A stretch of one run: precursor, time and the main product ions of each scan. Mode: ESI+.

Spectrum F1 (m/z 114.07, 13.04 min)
86.0711=100;86.0597=49;97.0839=20;72.0445=15

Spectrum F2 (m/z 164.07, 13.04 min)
100.0243=100;118.0349=62;146.0803=21;123.0406=13;81.0337=6;128.0714=6;
141.0513=5;102.0558=5;83.0492=4;111.0443=4;82.0138=4;56.0498=4;
110.0598=3;82.0653=3;129.0544=3;108.0028=3;56.0470=2

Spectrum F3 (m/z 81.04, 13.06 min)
54.0343=100;53.9977=31

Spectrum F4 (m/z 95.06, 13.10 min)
95.0600=100;53.9977=92;54.0343=49;68.0497=15;63.9851=3

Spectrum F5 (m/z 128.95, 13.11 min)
128.9529=100;62.9820=41;83.0600=17;61.9740=7;95.9044=4;71.0135=4;
68.0566=4

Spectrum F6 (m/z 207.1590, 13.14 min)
89.0596=100;57.0702=30;101.0965=20;55.0547=13;151.0977=7;133.0860=6;
124.0868=6;107.0699=5;96.8719=4;51.9418=4

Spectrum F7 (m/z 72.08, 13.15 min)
72.0811=100;55.0544=30;57.0575=15;56.0498=3;53.0389=1

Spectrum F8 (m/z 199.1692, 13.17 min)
69.0701=100;111.1166=73;55.0545=19;53.0023=9;83.0852=3

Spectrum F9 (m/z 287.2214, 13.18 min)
111.1164=100;69.0701=98;55.0543=12;53.0023=8;67.0545=5;57.0701=5;
60.9115=4

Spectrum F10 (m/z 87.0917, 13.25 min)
70.0651=100;87.0919=16;53.0390=12;58.0657=5

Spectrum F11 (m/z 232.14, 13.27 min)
70.0651=100;232.1399=61;215.1133=27;60.0558=9;128.9530=9;173.0924=6;
85.0629=5;56.0355=4

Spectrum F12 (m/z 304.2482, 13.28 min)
111.1163=100;69.0700=65;199.1682=13;55.0547=10;53.0028=4;83.0851=2

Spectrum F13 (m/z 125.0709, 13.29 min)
125.0704=100;96.0684=92;97.0755=58;95.0601=13;81.0447=11

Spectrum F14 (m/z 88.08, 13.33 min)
70.0650=100;71.0685=9;71.0492=4;53.0023=2

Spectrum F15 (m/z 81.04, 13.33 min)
54.0344=100;53.9977=28;73.0147=5;64.0123=5;51.0436=4

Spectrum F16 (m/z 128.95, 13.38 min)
128.9529=100;62.9819=37;83.0607=15;88.0754=5;61.9740=5

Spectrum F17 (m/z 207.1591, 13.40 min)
89.0596=100;57.0702=37;101.0965=24;55.0543=16;124.0868=7;133.0860=6;
107.0710=4;119.1078=4;83.0859=4

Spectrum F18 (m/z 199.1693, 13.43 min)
69.0701=100;111.1165=70;55.0544=14;53.0025=10;57.0701=3;74.0964=2;
71.0492=2

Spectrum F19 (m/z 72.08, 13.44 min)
72.0811=100;55.0548=29;57.0574=16;56.0498=1;53.0389=1

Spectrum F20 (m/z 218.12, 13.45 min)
70.0650=100;175.1183=70;201.0968=21;116.0711=17;60.0558=7;130.0981=5;
195.0560=5;200.1293=5;173.0686=4;123.9820=4;137.9556=4;62.9289=4;
92.0548=4

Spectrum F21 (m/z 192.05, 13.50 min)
84.0445=100;82.0287=72;128.0343=37;169.0227=16;130.0502=16;56.0498=14;
110.0236=13;102.0548=13;156.0279=13;85.0286=10;64.9274=9;184.7857=8;
137.8604=7;174.0401=7;61.8954=6

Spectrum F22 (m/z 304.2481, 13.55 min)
111.1165=100;69.0701=75;199.1685=13;55.0544=12;53.0025=5;83.0853=3

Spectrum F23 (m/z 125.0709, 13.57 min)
125.0706=100;96.0684=82;97.0758=61;95.0601=8;64.8892=6

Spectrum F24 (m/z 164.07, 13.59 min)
100.0242=100;118.0348=67;123.0406=11;141.0513=10;82.0139=9;146.0805=7;
128.0700=4;141.9053=2

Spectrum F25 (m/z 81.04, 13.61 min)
54.0343=100;53.9978=36;76.1113=4;55.9294=4;54.0637=4

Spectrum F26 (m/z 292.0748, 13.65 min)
292.0736=100;65.0388=92;198.0216=56;134.0598=45;94.0521=42;67.0415=41;
108.0443=37;95.0601=37;226.0981=35;184.0872=23;92.0497=10;93.0334=10;
253.8832=6;187.1768=6;110.0598=6;111.0143=6;265.2270=6

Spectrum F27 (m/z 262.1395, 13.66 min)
84.0809=100;262.1408=35;129.1017=18;245.1122=15;147.1124=7;91.0544=7;
74.0233=7;130.0868=5;56.0498=4;91.0750=4;68.9449=3

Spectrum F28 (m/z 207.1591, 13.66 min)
89.0597=100;57.0702=29;55.0543=18;101.0965=9;133.0859=9;107.0699=6;
151.0960=6;111.9993=4;73.9020=3

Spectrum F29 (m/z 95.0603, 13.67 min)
95.0601=100;53.9978=76;54.0344=38;68.0497=9;78.0279=3

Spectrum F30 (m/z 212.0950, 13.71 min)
212.0959=100;58.0653=16;123.0109=14;72.0807=13;90.0915=11;168.0685=5;
88.0755=3;59.0494=3;141.0211=2;53.0023=2;70.0650=1;86.0960=1;
56.0494=1;166.0528=1

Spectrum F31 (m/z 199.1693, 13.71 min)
69.0700=100;111.1164=72;55.0544=16;53.0023=8;83.0859=3

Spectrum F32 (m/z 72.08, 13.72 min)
72.0811=100;55.0548=26;57.0574=14;56.0498=2;53.0389=1

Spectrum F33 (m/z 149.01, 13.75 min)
125.9976=100;62.9294=52;73.0651=37;59.0494=22;149.0127=6

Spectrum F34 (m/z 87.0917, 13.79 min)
70.0651=100;87.0920=17;53.0390=12;58.0656=6

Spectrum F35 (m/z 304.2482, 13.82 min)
111.1165=100;69.0701=67;55.0544=11;199.1686=11;53.0025=5;83.0852=2

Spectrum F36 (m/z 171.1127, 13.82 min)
125.1077=100;171.1134=85;72.0445=29;89.0708=17;111.0921=12;108.0806=12;
72.0805=12;55.0543=11;84.0803=9;57.0578=7;100.0755=5;154.0868=3;
100.1116=3;113.1070=3;70.0650=2;84.0642=2;83.0852=2;97.1284=2;
156.8018=2;58.0651=2;107.0899=2

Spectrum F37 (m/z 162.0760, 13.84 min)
97.0287=100;162.0768=61;144.0652=57;69.0335=44;85.0287=31;103.0388=27;
115.0391=18;96.0444=17;127.0398=15;72.0445=12;60.0810=12;60.0444=11;
57.0337=8;126.0542=8;84.0445=7;98.0602=7;128.9419=7;56.0498=7;
149.8861=6

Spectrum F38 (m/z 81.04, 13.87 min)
54.0344=100;53.9977=32;57.0607=5;58.9437=4

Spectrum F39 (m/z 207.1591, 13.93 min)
89.0596=100;57.0702=32;55.0547=16;101.0964=16;133.0859=10;151.0977=9;
107.0699=5;83.0851=4;128.8571=4;124.0867=4;114.9455=4;103.9987=3

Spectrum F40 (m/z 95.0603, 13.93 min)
53.9978=100;95.0600=77;54.0343=43;68.0497=8;61.0257=4

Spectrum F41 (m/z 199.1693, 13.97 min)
69.0700=100;111.1163=67;55.0547=15;53.0024=8;158.1550=5

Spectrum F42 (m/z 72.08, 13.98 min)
72.0810=100;55.0547=30;57.0578=16;56.0498=2;53.0389=1

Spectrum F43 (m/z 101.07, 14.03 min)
59.0608=100;60.0444=11;101.0705=3;60.0559=2

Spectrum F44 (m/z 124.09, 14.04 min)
124.0868=100;83.0608=22;94.9969=7;75.0457=6

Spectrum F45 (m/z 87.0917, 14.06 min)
70.0651=100;87.0920=17;53.0391=11;58.0652=6

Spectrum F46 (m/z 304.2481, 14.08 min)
111.1164=100;69.0700=83;199.1686=13;55.0544=11;53.0027=6;83.0856=4

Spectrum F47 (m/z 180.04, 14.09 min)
56.9652=100;116.0022=15;97.9911=10;162.0764=7;134.0125=3;105.0335=3;
144.0653=3;97.0286=2

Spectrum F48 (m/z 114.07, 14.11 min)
86.0711=100;86.0597=42;104.0813=13;69.0700=8

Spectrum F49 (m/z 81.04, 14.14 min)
54.0344=100;53.9977=20;68.0699=5

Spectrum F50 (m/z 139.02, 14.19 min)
56.9653=100;111.0923=11;98.0961=8;70.0650=4;109.0764=2;74.9754=2

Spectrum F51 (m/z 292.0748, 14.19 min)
292.0733=100;65.0387=99;134.0599=47;198.0222=46;108.0443=36;95.0601=33;
67.0420=31;226.0981=31;94.0520=27;93.0335=24;184.0873=8;61.9546=5

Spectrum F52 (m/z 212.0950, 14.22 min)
212.0960=100;58.0653=14;72.0807=12;123.0110=11;90.0915=7;88.0755=4;
168.0682=3;53.0023=2;59.0490=2;70.0650=1;141.0212=1;86.0961=1

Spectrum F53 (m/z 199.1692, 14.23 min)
69.0701=100;111.1165=61;55.0544=14;53.0024=11;158.1551=2

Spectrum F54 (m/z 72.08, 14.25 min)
72.0811=100;55.0548=31;57.0575=17;56.0498=2

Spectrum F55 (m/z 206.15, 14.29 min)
206.1533=100;58.0655=29;84.0810=25;70.0650=17;66.9884=4

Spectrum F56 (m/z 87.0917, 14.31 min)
70.0650=100;87.0920=16;53.0390=12;58.0655=5

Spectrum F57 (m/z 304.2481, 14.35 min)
111.1165=100;69.0701=71;199.1684=11;55.0544=11;53.0025=6;71.0492=2

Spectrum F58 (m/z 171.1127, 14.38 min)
125.1077=100;171.1133=81;72.0447=32;89.0708=15;108.0806=12;55.0543=12;
72.0811=10;57.0578=5;111.0921=5;84.0810=4;100.1116=4;125.0706=3;
83.0852=3;106.0662=2;68.0497=2

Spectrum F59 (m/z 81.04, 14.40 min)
54.0343=100;53.9977=15;63.0047=6

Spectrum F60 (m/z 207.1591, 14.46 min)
89.0597=100;57.0701=30;55.0543=22;133.0860=20;151.0960=9;107.0699=7;
101.0955=7;53.0023=5

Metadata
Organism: Homo sapiens
Acquired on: Q Exactive
Preparation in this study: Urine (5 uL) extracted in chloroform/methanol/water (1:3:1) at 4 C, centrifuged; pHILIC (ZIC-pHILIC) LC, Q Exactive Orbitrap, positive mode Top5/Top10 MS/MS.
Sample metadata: material: urine; extract: chloroform/methanol/water (1:3:1); clinical group: resistant hypertension patients; method: pHILIC, Q Exactive, positive mode MS/MS; smoking: ExSmoker
Project: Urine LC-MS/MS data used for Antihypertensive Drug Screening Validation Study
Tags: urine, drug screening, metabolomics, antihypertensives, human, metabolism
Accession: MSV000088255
